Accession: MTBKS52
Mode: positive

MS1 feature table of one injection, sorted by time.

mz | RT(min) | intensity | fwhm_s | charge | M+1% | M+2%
158.967 | 14.72 | 1.2e1 | 9 | - | - | -
468.429 | 14.73 | 2.4e1 | 5 | - | - | -
101.014 | 14.73 | 1.3e1 | 12 | - | - | -
453.763 | 14.73 | 1.1e1 | 5 | - | - | -
540.161 | 14.74 | 3.7e1 | 10 | - | - | -
685.070 | 14.74 | 1.5e1 | 5 | - | - | -
688.609 | 14.74 | 8.1e0 | 6 | - | - | -
494.445 | 14.75 | 2.4e1 | 3 | - | - | -
564.511 | 14.75 | 2.4e1 | 4 | - | - | -
495.450 | 14.75 | 1.3e1 | 10 | - | - | -
617.541 | 14.75 | 1.0e1 | 6 | - | - | -
643.089 | 14.75 | 9.1e0 | 4 | - | - | -
651.619 | 14.75 | 8.1e0 | 2 | - | - | -
182.963 | 14.76 | 3.5e1 | 10 | - | - | -
270.091 | 14.76 | 6.2e1 | 7 | - | - | -
644.563 | 14.76 | 1.8e1 | 7 | - | - | -
182.191 | 14.76 | 8.1e0 | 5 | - | - | -
598.566 | 14.76 | 7.1e0 | 6 | - | - | -
665.613 | 14.76 | 6.7e0 | 6 | - | - | -
466.243 | 14.77 | 4.8e1 | 5 | - | - | -
223.986 | 14.77 | 2.6e1 | 4 | - | - | -
641.077 | 14.77 | 1.5e1 | 11 | - | - | -
567.535 | 14.77 | 1.3e1 | 4 | - | - | -
686.596 | 14.77 | 9.1e0 | 6 | - | - | -
456.425 | 14.77 | 8.2e0 | 6 | - | - | -
468.440 | 14.78 | 1.9e1 | 6 | - | - | -
646.595 | 14.78 | 1.8e1 | 6 | - | - | -
586.505 | 14.78 | 1.2e1 | 6 | - | - | -
102.136 | 14.78 | 1.0e1 | 7 | - | - | -
536.146 | 14.78 | 1.0e1 | 4 | - | - | -
510.477 | 14.79 | 2.4e1 | 4 | - | - | -
554.517 | 14.79 | 2.0e1 | 4 | - | - | -
466.409 | 14.79 | 1.9e1 | 4 | - | - | -
650.617 | 14.80 | 1.9e1 | 4 | - | - | -
270.588 | 14.80 | 1.6e1 | 7 | - | - | -
113.972 | 14.80 | 1.1e1 | 4 | - | - | -
622.574 | 14.81 | 2.2e1 | 6 | - | - | -
565.525 | 14.81 | 1.4e1 | 5 | - | - | -
140.999 | 14.82 | 4.9e1 | 31 | - | - | -
391.796 | 14.82 | 9.1e0 | 9 | - | - | -
440.394 | 14.82 | 7.1e0 | 4 | - | - | -
182.967 | 14.82 | 3.1e1 | 4 | - | - | -
578.524 | 14.82 | 2.7e1 | 4 | - | - | -
290.599 | 14.82 | 1.7e1 | 3 | - | - | -
244.886 | 14.82 | 1.4e1 | 4 | - | - | -
490.421 | 14.82 | 1.0e1 | 5 | - | - | -
498.461 | 14.83 | 2.1e1 | 4 | - | - | -
493.437 | 14.83 | 1.1e1 | 5 | - | - | -
185.984 | 14.83 | 9.5e0 | 5 | - | - | -
522.472 | 14.84 | 2.9e1 | 4 | - | - | -
311.250 | 14.85 | 4.8e1 | 6 | - | - | -
592.555 | 14.85 | 2.6e1 | 4 | - | - | -
413.253 | 14.85 | 1.8e1 | 5 | - | - | -
256.903 | 14.85 | 1.7e1 | 8 | - | - | -
621.592 | 14.85 | 1.2e1 | 4 | - | - | -
113.521 | 14.85 | 7.1e0 | 6 | - | - | -
506.230 | 14.86 | 3.9e1 | 7 | - | - | -
618.560 | 14.86 | 2.4e1 | 3 | - | - | -
540.513 | 14.86 | 2.0e1 | 9 | - | - | -
511.472 | 14.86 | 1.3e1 | 5 | - | - | -
686.104 | 14.86 | 1.0e1 | 3 | - | - | -
142.995 | 14.87 | 2.8e1 | 14 | - | - | -
620.565 | 14.87 | 2.8e1 | 9 | - | - | -
482.438 | 14.87 | 2.3e1 | 6 | - | - | -
616.542 | 14.87 | 1.9e1 | 5 | - | - | -
492.424 | 14.87 | 1.7e1 | 5 | - | - | -
560.477 | 14.87 | 2.0e1 | 2 | - | - | -
660.609 | 14.87 | 1.6e1 | 5 | - | - | -
544.455 | 14.87 | 1.5e1 | 3 | - | - | -
621.576 | 14.87 | 1.3e1 | 7 | - | - | -
537.480 | 14.87 | 1.3e1 | 6 | - | - | -
670.591 | 14.87 | 1.0e1 | 5 | - | - | -
643.565 | 14.87 | 8.1e0 | 6 | - | - | -
144.984 | 14.88 | 2.8e1 | 6 | - | - | -
115.973 | 14.88 | 2.7e1 | 6 | - | - | -
149.026 | 14.88 | 1.4e1 | 7 | - | - | -
508.454 | 14.89 | 2.9e1 | 5 | - | - | -
594.564 | 14.89 | 2.6e1 | 6 | - | - | -
532.457 | 14.89 | 2.5e1 | 6 | - | - | -
449.236 | 14.89 | 2.1e1 | 8 | - | - | -
618.553 | 14.90 | 2.7e1 | 5 | - | - | -
538.491 | 14.90 | 2.3e1 | 4 | - | - | -
113.967 | 14.90 | 1.7e1 | 7 | - | - | -
676.625 | 14.90 | 1.5e1 | 8 | - | - | -
483.242 | 14.90 | 1.1e1 | 4 | - | - | -
114.018 | 14.91 | 1.5e1 | 5 | - | - | -
478.412 | 14.91 | 1.5e1 | 7 | - | - | -
730.487 | 14.92 | 1.0e1 | 4 | - | - | -
658.587 | 14.93 | 2.5e1 | 15 | - | - | -
456.438 | 14.93 | 1.3e1 | 4 | - | - | -
508.244 | 14.93 | 2.7e1 | 7 | - | - | -
606.567 | 14.93 | 2.7e1 | 5 | - | - | -
632.559 | 14.93 | 2.5e1 | 4 | - | - | -
482.445 | 14.93 | 2.5e1 | 4 | - | - | -
534.479 | 14.93 | 2.3e1 | 7 | - | - | -
623.592 | 14.93 | 1.5e1 | 3 | - | - | -
144.989 | 14.94 | 2.8e1 | 2 | - | - | -
520.462 | 14.94 | 2.4e1 | 6 | - | - | -
646.582 | 14.94 | 2.0e1 | 4 | - | - | -
547.466 | 14.94 | 1.2e1 | 2 | - | - | -
568.539 | 14.95 | 3.2e1 | 4 | - | - | -
496.452 | 14.95 | 2.6e1 | 6 | - | - | -
647.589 | 14.95 | 1.6e1 | 3 | - | - | -
224.992 | 14.95 | 1.0e1 | 6 | - | - | -
245.875 | 14.96 | 4.8e1 | 6 | - | - | -
582.558 | 14.96 | 2.5e1 | 6 | - | - | -
540.513 | 14.96 | 2.4e1 | 4 | - | - | -
256.907 | 14.96 | 1.8e1 | 5 | - | - | -
709.059 | 14.96 | 1.4e1 | 3 | - | - | -
558.479 | 14.96 | 1.3e1 | 5 | - | - | -
608.585 | 14.97 | 3.0e1 | 6 | - | - | -
634.593 | 14.97 | 2.8e1 | 5 | - | - | -
549.478 | 14.97 | 1.7e1 | 2 | - | - | -
611.584 | 14.97 | 9.3e0 | 12 | - | - | -
102.132 | 14.97 | 8.1e0 | 8 | - | - | -
606.553 | 14.98 | 3.5e1 | 4 | - | - | -
101.514 | 14.98 | 2.5e1 | 8 | - | - | -
529.209 | 14.98 | 1.9e1 | 4 | - | - | -
302.972 | 14.98 | 2.2e1 | 7 | - | - | -
600.513 | 14.98 | 2.1e1 | 3 | - | - | -
639.094 | 14.98 | 1.6e1 | 4 | - | - | -
633.566 | 14.98 | 1.6e1 | 6 | - | - | -
567.534 | 14.98 | 1.5e1 | 7 | - | - | -
642.557 | 14.98 | 1.5e1 | 4 | - | - | -
136.033 | 14.98 | 7.1e0 | 5 | - | - | -
541.513 | 14.99 | 1.5e1 | 2 | - | - | -
103.964 | 14.99 | 1.5e1 | 4 | - | - | -
524.492 | 15.00 | 3.4e1 | 7 | - | - | -
580.557 | 15.00 | 2.7e1 | 6 | - | - | -
337.152 | 15.00 | 2.4e1 | 4 | - | - | -
468.426 | 15.00 | 1.6e1 | 7 | - | - | -
649.607 | 15.00 | 1.4e1 | 8 | - | - | -
584.448 | 15.00 | 1.3e1 | 5 | - | - | -
125.974 | 15.00 | 1.1e1 | 4 | - | - | -
144.985 | 15.01 | 4.1e1 | 5 | - | - | -
114.017 | 15.01 | 2.0e1 | 4 | - | - | -
449.240 | 15.02 | 2.5e1 | 8 | - | - | -
302.972 | 15.02 | 2.2e1 | 7 | - | - | -
313.888 | 15.02 | 2.2e1 | 4 | - | - | -
682.103 | 15.02 | 1.5e1 | 6 | - | - | -
579.518 | 15.02 | 1.3e1 | 9 | - | - | -
534.459 | 15.03 | 3.7e1 | 4 | - | - | -
662.603 | 15.03 | 2.9e1 | 9 | - | - | -
523.473 | 15.03 | 2.6e1 | 11 | - | - | -
603.375 | 15.03 | 2.3e1 | 6 | - | - | -
603.516 | 15.03 | 1.9e1 | 6 | - | - | -
185.987 | 15.03 | 1.7e1 | 4 | - | - | -
497.464 | 15.03 | 1.5e1 | 6 | - | - | -
670.596 | 15.03 | 1.3e1 | 6 | - | - | -
284.906 | 15.04 | 4.2e1 | 9 | - | - | -
536.486 | 15.04 | 3.7e1 | 14 | - | - | -
467.247 | 15.04 | 3.5e1 | 3 | - | - | -
485.265 | 15.04 | 3.2e1 | 3 | - | - | -
314.272 | 15.04 | 3.0e1 | 5 | - | - | -
117.968 | 15.04 | 2.3e1 | 4 | - | - | -
542.185 | 15.04 | 2.0e1 | 4 | - | - | -
656.562 | 15.04 | 1.6e1 | 5 | - | - | -
137.966 | 15.04 | 1.4e1 | 6 | - | - | -
354.919 | 15.04 | 8.9e0 | 4 | - | - | -
145.957 | 15.04 | 5.0e1 | 10 | - | - | -
510.486 | 15.04 | 3.1e1 | 10 | - | - | -
482.448 | 15.04 | 2.8e1 | 5 | - | - | -
632.576 | 15.04 | 2.6e1 | 6 | - | - | -
554.394 | 15.04 | 2.6e1 | 4 | - | - | -
540.512 | 15.04 | 2.5e1 | 3 | - | - | -
652.625 | 15.04 | 2.4e1 | 5 | - | - | -
494.781 | 15.04 | 1.4e1 | 4 | - | - | -
592.538 | 15.05 | 3.8e1 | 4 | - | - | -
606.559 | 15.05 | 3.5e1 | 3 | - | - | -
532.450 | 15.05 | 3.2e1 | 5 | - | - | -
110.026 | 15.05 | 2.5e1 | 6 | - | - | -
146.980 | 15.05 | 2.1e1 | 5 | - | - | -
641.090 | 15.05 | 1.9e1 | 7 | - | - | -
167.993 | 15.05 | 1.2e1 | 6 | - | - | -
165.994 | 15.06 | 4.4e1 | 9 | - | - | -
510.476 | 15.06 | 3.7e1 | 6 | - | - | -
494.445 | 15.06 | 3.1e1 | 6 | - | - | -
650.612 | 15.06 | 3.0e1 | 9 | - | - | -
648.608 | 15.06 | 2.9e1 | 5 | - | - | -
574.508 | 15.06 | 2.3e1 | 6 | - | - | -
509.449 | 15.06 | 1.9e1 | 4 | - | - | -
102.514 | 15.06 | 1.3e1 | 9 | - | - | -
730.642 | 15.06 | 1.1e1 | 4 | - | - | -
101.078 | 15.07 | 4.9e1 | 5 | - | - | -
241.883 | 15.07 | 1.4e1 | 4 | - | - | -
927.154 | 15.07 | 1.3e1 | 3 | - | - | -
631.557 | 15.07 | 1.1e1 | 3 | - | - | -
111.769 | 15.07 | 9.1e0 | 4 | - | - | -
594.560 | 15.08 | 3.3e1 | 5 | - | - | -
634.579 | 15.08 | 3.1e1 | 7 | - | - | -
286.897 | 15.08 | 2.1e1 | 9 | - | - | -
644.575 | 15.08 | 2.0e1 | 6 | - | - | -
672.591 | 15.08 | 1.9e1 | 5 | - | - | -
686.615 | 15.08 | 1.4e1 | 4 | - | - | -
492.436 | 15.08 | 1.4e1 | 4 | - | - | -
138.984 | 15.09 | 3.0e1 | 4 | - | - | -
617.541 | 15.09 | 2.6e1 | 8 | - | - | -
482.441 | 15.09 | 2.5e1 | 8 | - | - | -
684.605 | 15.09 | 1.5e1 | 4 | - | - | -
101.967 | 15.09 | 1.3e1 | 6 | - | - | -
490.403 | 15.09 | 1.3e1 | 6 | - | - | -
665.625 | 15.09 | 1.2e1 | 5 | - | - | -
100.017 | 15.09 | 5.7e1 | 11 | - | - | -
581.552 | 15.09 | 2.0e1 | 4 | - | - | -
113.521 | 15.09 | 1.7e1 | 14 | - | - | -
586.531 | 15.09 | 1.5e1 | 4 | - | - | -
672.618 | 15.09 | 1.4e1 | 7 | - | - | -
481.433 | 15.09 | 1.0e1 | 4 | - | - | -
256.907 | 15.10 | 3.0e1 | 5 | - | - | -
302.965 | 15.10 | 2.3e1 | 13 | - | - | -
468.430 | 15.10 | 1.5e1 | 4 | - | - | -
530.451 | 15.10 | 1.4e1 | 4 | - | - | -
684.134 | 15.10 | 8.3e0 | 5 | - | - | -
618.559 | 15.11 | 4.1e1 | 9 | - | - | -
638.620 | 15.11 | 3.1e1 | 11 | - | - | -
588.522 | 15.11 | 2.9e1 | 3 | - | - | -
117.969 | 15.11 | 2.9e1 | 5 | - | - | -
110.023 | 15.11 | 2.5e1 | 29 | - | - | -
664.628 | 15.11 | 2.5e1 | 4 | - | - | -
572.471 | 15.11 | 2.0e1 | 5 | - | - | -
497.451 | 15.11 | 1.9e1 | 7 | - | - | -
113.970 | 15.11 | 1.9e1 | 12 | - | - | -
605.537 | 15.11 | 1.8e1 | 5 | - | - | -
705.665 | 15.11 | 1.1e1 | 3 | - | - | -
520.462 | 15.12 | 3.5e1 | 5 | - | - | -
138.981 | 15.12 | 3.5e1 | 15 | - | - | -
554.403 | 15.12 | 2.8e1 | 4 | - | - | -
470.454 | 15.12 | 1.6e1 | 3 | - | - | -
115.971 | 15.13 | 6.1e1 | 39 | - | - | -
101.015 | 15.13 | 4.2e1 | 30 | - | - | -
467.254 | 15.13 | 3.5e1 | 6 | - | - | -
485.265 | 15.13 | 3.3e1 | 6 | - | - | -
114.020 | 15.13 | 3.2e1 | 11 | - | - | -
494.790 | 15.13 | 1.7e1 | 3 | - | - | -
304.953 | 15.13 | 1.6e1 | 6 | - | - | -
499.466 | 15.13 | 9.1e0 | 5 | - | - | -
546.469 | 15.14 | 3.2e1 | 9 | - | - | -
480.426 | 15.14 | 2.2e1 | 5 | - | - | -
676.635 | 15.14 | 1.8e1 | 8 | - | - | -
659.579 | 15.14 | 1.2e1 | 5 | - | - | -
500.483 | 15.14 | 1.2e1 | 7 | - | - | -
608.572 | 15.15 | 4.1e1 | 5 | - | - | -
144.989 | 15.15 | 4.0e1 | 5 | - | - | -
508.457 | 15.15 | 3.8e1 | 16 | 1 | 51 | -
553.520 | 15.15 | 1.9e1 | 7 | - | - | -
558.480 | 15.15 | 1.7e1 | 4 | - | - | -
295.879 | 15.15 | 1.0e1 | 6 | - | - | -
182.963 | 15.15 | 6.3e1 | 24 | - | - | -
534.474 | 15.15 | 4.1e1 | 5 | - | - | -
543.171 | 15.15 | 3.4e1 | 13 | - | - | -
542.184 | 15.15 | 2.3e1 | 7 | - | - | -
511.469 | 15.15 | 1.9e1 | 8 | - | - | -
575.501 | 15.15 | 1.7e1 | 14 | - | - | -
508.242 | 15.16 | 5.5e1 | 5 | - | - | -
314.269 | 15.16 | 3.0e1 | 8 | - | - | -
593.536 | 15.16 | 2.6e1 | 3 | - | - | -
799.468 | 15.16 | 2.0e1 | 4 | - | - | -
586.495 | 15.16 | 1.9e1 | 3 | - | - | -
606.560 | 15.17 | 4.3e1 | 11 | - | - | -
554.394 | 15.17 | 2.3e1 | 3 | - | - | -
535.467 | 15.17 | 2.3e1 | 4 | - | - | -
677.648 | 15.17 | 1.5e1 | 8 | - | - | -
589.501 | 15.17 | 1.5e1 | 5 | - | - | -
600.365 | 15.17 | 1.5e1 | 4 | - | - | -
273.169 | 15.17 | 1.4e1 | 6 | - | - | -
520.454 | 15.18 | 4.3e1 | 5 | - | - | -
588.515 | 15.18 | 3.8e1 | 9 | - | - | -
580.539 | 15.18 | 3.6e1 | 8 | - | - | -
650.614 | 15.18 | 3.3e1 | 5 | - | - | -
617.377 | 15.18 | 1.4e1 | 4 | - | - | -
560.483 | 15.19 | 3.8e1 | 14 | - | - | -
496.462 | 15.19 | 3.4e1 | 19 | - | - | -
718.652 | 15.19 | 1.3e1 | 4 | - | - | -
105.964 | 15.19 | 1.0e1 | 4 | - | - | -
145.960 | 15.20 | 6.0e1 | 14 | - | - | -
590.526 | 15.20 | 3.7e1 | 7 | - | - | -
466.360 | 15.20 | 3.0e1 | 5 | - | - | -
494.441 | 15.20 | 2.9e1 | 4 | - | - | -
100.962 | 15.20 | 2.8e1 | 18 | - | - | -
595.559 | 15.20 | 2.4e1 | 8 | - | - | -
518.439 | 15.20 | 2.1e1 | 5 | - | - | -
617.543 | 15.20 | 1.6e1 | 3 | - | - | -
541.507 | 15.20 | 1.6e1 | 3 | - | - | -
185.988 | 15.20 | 1.5e1 | 6 | - | - | -
544.453 | 15.20 | 1.4e1 | 4 | - | - | -
800.481 | 15.20 | 1.2e1 | 6 | - | - | -
124.972 | 15.20 | 1.2e1 | 3 | - | - | -
100.017 | 15.20 | 6.0e1 | 33 | - | - | -
592.541 | 15.20 | 3.9e1 | 4 | - | - | -
540.517 | 15.20 | 3.1e1 | 9 | - | - | -
664.620 | 15.20 | 2.8e1 | 4 | - | - | -
114.021 | 15.20 | 2.7e1 | 12 | - | - | -
525.481 | 15.20 | 2.3e1 | 5 | - | - | -
656.561 | 15.20 | 2.0e1 | 7 | - | - | -
572.483 | 15.20 | 2.0e1 | 4 | - | - | -
513.483 | 15.20 | 1.3e1 | 4 | - | - | -
675.599 | 15.20 | 1.2e1 | 4 | - | - | -
709.648 | 15.20 | 9.1e0 | 5 | - | - | -
636.603 | 15.21 | 4.8e1 | 18 | - | - | -
549.476 | 15.21 | 3.0e1 | 5 | - | - | -
633.589 | 15.21 | 2.5e1 | 7 | - | - | -
504.418 | 15.21 | 1.6e1 | 7 | - | - | -
608.566 | 15.22 | 4.4e1 | 7 | - | - | -
526.500 | 15.22 | 4.4e1 | 10 | - | - | -
622.586 | 15.22 | 4.3e1 | 6 | - | - | -
632.565 | 15.22 | 3.3e1 | 8 | - | - | -
453.768 | 15.22 | 3.3e1 | 11 | - | - | -
468.435 | 15.22 | 1.9e1 | 7 | - | - | -
167.991 | 15.22 | 1.8e1 | 7 | - | - | -
712.615 | 15.22 | 1.0e1 | 5 | - | - | -
643.556 | 15.22 | 9.1e0 | 6 | - | - | -
142.994 | 15.23 | 5.0e1 | 23 | - | - | -
620.577 | 15.23 | 4.5e1 | 7 | - | - | -
284.905 | 15.23 | 3.2e1 | 4 | - | - | -
676.622 | 15.23 | 2.3e1 | 4 | - | - | -
592.548 | 15.24 | 4.6e1 | 6 | - | - | -
574.495 | 15.24 | 3.2e1 | 5 | - | - | -
534.463 | 15.25 | 3.4e1 | 7 | - | - | -
117.966 | 15.25 | 3.0e1 | 13 | - | - | -
799.484 | 15.25 | 2.7e1 | 3 | - | - | -
413.247 | 15.25 | 1.8e1 | 4 | - | - | -
516.338 | 15.25 | 1.5e1 | 3 | - | - | -
746.696 | 15.25 | 1.0e1 | 4 | - | - | -
580.537 | 15.25 | 4.7e1 | 4 | 1 | 43 | -
223.984 | 15.25 | 4.5e1 | 22 | - | - | -
101.513 | 15.25 | 4.4e1 | 36 | - | - | -
576.515 | 15.25 | 4.2e1 | 14 | - | - | -
512.489 | 15.25 | 2.9e1 | 3 | - | - | -
644.571 | 15.25 | 2.6e1 | 4 | - | - | -
609.147 | 15.25 | 1.0e1 | 5 | - | - | -
522.473 | 15.26 | 5.3e1 | 15 | - | - | -
550.500 | 15.26 | 5.1e1 | 7 | - | - | -
245.882 | 15.26 | 3.7e1 | 5 | - | - | -
579.535 | 15.26 | 2.7e1 | 7 | - | - | -
124.966 | 15.26 | 1.9e1 | 3 | - | - | -
714.618 | 15.26 | 1.5e1 | 5 | - | - | -
573.489 | 15.26 | 1.3e1 | 4 | - | - | -
102.135 | 15.26 | 1.2e1 | 10 | - | - | -
170.099 | 15.26 | 1.0e1 | 6 | - | - | -
562.499 | 15.27 | 4.2e1 | 22 | - | - | -
622.597 | 15.27 | 4.0e1 | 4 | - | - | -
642.550 | 15.27 | 2.2e1 | 4 | - | - | -
605.546 | 15.27 | 2.1e1 | 4 | - | - | -
113.519 | 15.27 | 1.4e1 | 3 | - | - | -
618.549 | 15.28 | 4.2e1 | 3 | - | - | -
596.570 | 15.28 | 3.7e1 | 8 | - | - | -
520.464 | 15.28 | 3.5e1 | 2 | - | - | -
678.659 | 15.28 | 2.6e1 | 7 | - | - | -
313.894 | 15.28 | 2.1e1 | 5 | - | - | -
631.548 | 15.28 | 1.8e1 | 4 | - | - | -
285.894 | 15.28 | 8.1e0 | 5 | - | - | -
471.310 | 15.29 | 5.8e1 | 13 | - | - | -
538.502 | 15.29 | 5.6e1 | 20 | - | - | -
591.539 | 15.29 | 2.5e1 | 7 | - | - | -
146.984 | 15.29 | 2.4e1 | 5 | - | - | -
647.598 | 15.29 | 2.2e1 | 6 | - | - | -
286.904 | 15.29 | 2.2e1 | 13 | - | - | -
601.509 | 15.29 | 2.1e1 | 3 | - | - | -
244.882 | 15.29 | 1.7e1 | 9 | - | - | -
587.484 | 15.29 | 1.6e1 | 7 | - | - | -
125.977 | 15.29 | 1.6e1 | 5 | - | - | -
113.969 | 15.29 | 1.4e1 | 6 | - | - | -
640.536 | 15.29 | 1.3e1 | 4 | - | - | -
436.356 | 15.29 | 1.1e1 | 5 | - | - | -
548.486 | 15.30 | 4.9e1 | 23 | - | - | -
526.495 | 15.30 | 3.6e1 | 3 | - | - | -
600.522 | 15.30 | 2.5e1 | 6 | - | - | -
156.992 | 15.30 | 2.3e1 | 18 | - | - | -
674.616 | 15.30 | 2.2e1 | 4 | - | - | -
586.499 | 15.30 | 2.2e1 | 8 | - | - | -
589.523 | 15.30 | 1.8e1 | 5 | - | - | -
529.227 | 15.31 | 3.1e1 | 2 | - | - | -
672.598 | 15.31 | 2.5e1 | 7 | - | - | -
583.563 | 15.31 | 2.2e1 | 10 | - | - | -
527.497 | 15.31 | 2.1e1 | 5 | - | - | -
722.679 | 15.31 | 1.1e1 | 4 | - | - | -
520.451 | 15.31 | 4.2e1 | 11 | - | - | -
577.503 | 15.31 | 3.1e1 | 5 | - | - | -
498.469 | 15.31 | 2.6e1 | 5 | - | - | -
140.962 | 15.31 | 1.5e1 | 4 | - | - | -
554.536 | 15.32 | 4.3e1 | 6 | - | - | -
799.474 | 15.32 | 3.2e1 | 9 | - | - | -
676.627 | 15.32 | 2.6e1 | 5 | 1 | 63 | -
553.527 | 15.32 | 2.4e1 | 4 | - | - | -
671.594 | 15.32 | 1.3e1 | 10 | - | - | -
165.993 | 15.33 | 5.3e1 | 23 | - | - | -
522.468 | 15.33 | 5.0e1 | 4 | - | - | -
595.557 | 15.33 | 2.5e1 | 4 | - | - | -
578.531 | 15.34 | 5.8e1 | 4 | - | - | -
562.492 | 15.34 | 5.6e1 | 6 | - | - | -
510.469 | 15.34 | 5.0e1 | 16 | - | - | -
548.483 | 15.34 | 4.9e1 | 5 | - | - | -
284.901 | 15.34 | 3.3e1 | 8 | - | - | -
572.475 | 15.34 | 2.9e1 | 3 | - | - | -
453.757 | 15.34 | 2.9e1 | 6 | - | - | -
314.266 | 15.34 | 2.6e1 | 8 | - | - | -
720.667 | 15.34 | 1.6e1 | 5 | - | - | -
536.488 | 15.35 | 6.0e1 | 9 | - | - | -
636.593 | 15.35 | 4.6e1 | 10 | 1 | 59 | -
543.177 | 15.35 | 2.5e1 | 4 | - | - | -
